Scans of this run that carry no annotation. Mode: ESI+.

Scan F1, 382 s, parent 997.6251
large: 184.0726,520.3396
medium: 521.3442
small: 185.0771,337.2770,478.2906,479.2992,482.3297,500.2760,502.3015,502.3370,522.3543,524.2710,525.2789,526.2936

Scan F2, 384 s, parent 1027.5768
large: 502.2954,524.2752,526.2919
medium: 184.0748,361.2749,385.2737,386.2790,503.2971,508.2804,525.2820,527.2999
small: 173.0206,216.0646,287.2372,354.2753,481.2353,484.2925,504.3130,520.3403,527.2385,528.2943,548.2687

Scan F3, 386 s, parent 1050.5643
large: 520.3406,521.3400,542.3212
medium: 522.3418,543.3268,544.3354,545.3423,1039.6704,1040.6814
small: 104.1070,120.0823,184.0722,185.0764,319.1977,357.1395,358.1488,478.2856,494.6935,521.2601,569.3476,1041.6667,1041.7435

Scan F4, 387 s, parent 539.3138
large: 104.1071,483.2467
medium: 184.0737
small: 86.0971,105.1115,146.9816,240.0959,337.1957,337.2716,338.2808,359.2527,439.2281,473.1946,484.2430,499.2237,502.2599,502.3270,503.2621,503.3299,520.3350,539.3137

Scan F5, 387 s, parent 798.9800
large: 104.1076,520.3384,542.3237,544.3389
medium: 521.3331,543.3266,566.3091
small: 86.0949,105.1102,184.0602,483.2477,502.3055,520.2686,544.2881,566.2723,798.9859

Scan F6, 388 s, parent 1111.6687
large: 104.1059,542.3146,544.3369,545.3437,566.3180,568.3354
medium: 184.0731,520.3340,543.3176,567.3276,569.3483,590.3229,1111.6687
small: 105.1032,313.2693,521.3337,569.2872,570.3480,591.3464,647.4380,1109.6332,1109.7100

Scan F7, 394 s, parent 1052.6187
large: 184.0731,496.3413
medium: 497.3416
small: 120.0827,124.9943,185.0723,186.0890,244.0938,313.2731,360.1887,437.2821,454.2888,478.2803,478.3416,489.1953,498.3464,518.3256,519.3340,520.3313,542.3060,544.3376,601.2501

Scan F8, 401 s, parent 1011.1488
large: 518.3192
medium: 104.1071,496.3384,519.3242
small: 105.1103,459.2500,497.3500,498.3341,510.3566,520.3286,534.3049,581.4508,599.3782,622.7298,628.9559,763.5029,991.6935,1011.1516

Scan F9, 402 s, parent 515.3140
large: 104.1070,459.2481
small: 86.0957,146.9811,184.0717,240.0990,313.2716,314.2794,415.2164,437.1922,459.1215,459.1645,460.2488,475.2165,478.2597,478.3261,479.2624,479.3373,485.7746,515.3129

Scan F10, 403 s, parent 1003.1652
large: 496.3393
medium: 497.3429,518.3154,519.3243,520.3340,522.3538,991.6760
small: 104.1067,283.1323,462.2878,480.2636,480.3160,482.3020,496.2075,498.3382,518.2583,523.3607,524.2420,526.2894,569.3337,992.6852,993.6772

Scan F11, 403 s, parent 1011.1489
large: 496.3395,518.3212
medium: 104.1053,497.3430,519.3253
small: 226.1217,228.1328,337.2641,358.1627,459.2427,480.3074,496.2762,498.3519,502.2546,520.2715,520.3357,521.3655,522.3557,534.3577,545.3400,546.3486,991.6567

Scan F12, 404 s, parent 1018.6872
large: 184.0734,496.3394,522.3536
medium: 104.1070,497.3405,518.3223,519.3225,520.3391,523.3585
small: 86.0969,105.1104,459.2444,478.3233,496.2276,498.3505,520.3120,521.3286,524.3663,542.3119,544.3359,545.3312,1015.6331

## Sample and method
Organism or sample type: Mus musculus
Acquired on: maXis
Background: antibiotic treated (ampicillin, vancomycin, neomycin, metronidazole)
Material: jejunum
Health: healthy
Treatment: gavage of phenylalanocholic, leucocholic and tyrosocholic acid mix
Method: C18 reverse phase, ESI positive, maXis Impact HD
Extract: methanol-water (7:3)
Project: Antibiotic Mice All Tissue
Repository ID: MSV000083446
